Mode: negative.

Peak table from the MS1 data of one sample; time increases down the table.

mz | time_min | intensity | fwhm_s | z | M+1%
629.058 | 10.26 | 6.3e4 | 11 | - | -
395.029 | 10.27 | 3.6e5 | 19 | - | -
302.534 | 10.27 | 2.5e5 | 14 | - | -
406.032 | 10.27 | 2.0e5 | 36 | - | -
149.034 | 10.27 | 1.7e5 | 22 | - | -
265.057 | 10.27 | 1.1e5 | 17 | - | -
471.026 | 10.27 | 9.9e4 | 29 | - | -
106.023 | 10.27 | 7.3e4 | 27 | - | -
805.091 | 10.27 | 6.1e4 | 12 | - | -
168.991 | 10.27 | 5.9e4 | 10 | - | -
159.067 | 10.27 | 5.4e4 | 32 | - | -
158.083 | 10.27 | 5.3e4 | 39 | - | -
378.037 | 10.27 | 5.3e4 | 26 | - | -
369.032 | 10.27 | 4.3e4 | 19 | - | -
348.048 | 10.27 | 4.1e4 | 12 | - | -
179.056 | 10.27 | 4.0e4 | 6 | - | -
424.043 | 10.29 | 3.0e5 | 23 | - | -
615.139 | 10.29 | 8.0e4 | 10 | - | -
365.054 | 10.29 | 2.5e5 | 10 | - | -
376.023 | 10.29 | 8.4e4 | 8 | - | -
614.142 | 10.29 | 5.9e4 | 12 | - | -
332.052 | 10.29 | 5.1e4 | 7 | - | -
630.056 | 10.29 | 4.9e4 | 13 | - | -
157.014 | 10.29 | 4.9e4 | 7 | - | -
431.031 | 10.29 | 3.9e4 | 4 | - | -
378.021 | 10.31 | 3.5e4 | 16 | - | -
175.085 | 10.32 | 2.4e5 | 11 | - | -
397.044 | 10.32 | 1.6e5 | 24 | - | -
191.011 | 10.32 | 1.3e5 | 9 | - | -
217.016 | 10.32 | 1.3e5 | 18 | - | -
147.077 | 10.32 | 5.9e4 | 16 | - | -
804.094 | 10.32 | 5.5e4 | 15 | - | -
103.040 | 10.32 | 5.4e4 | 16 | - | -
613.144 | 10.32 | 5.0e4 | 15 | - | -
100.988 | 10.32 | 4.3e4 | 31 | - | -
199.098 | 10.32 | 4.2e4 | 12 | - | -
443.015 | 10.34 | 6.7e4 | 14 | 1 | 28
628.060 | 10.34 | 6.1e4 | 12 | - | -
258.039 | 10.34 | 8.2e4 | 9 | - | -
406.045 | 10.34 | 5.8e4 | 27 | - | -
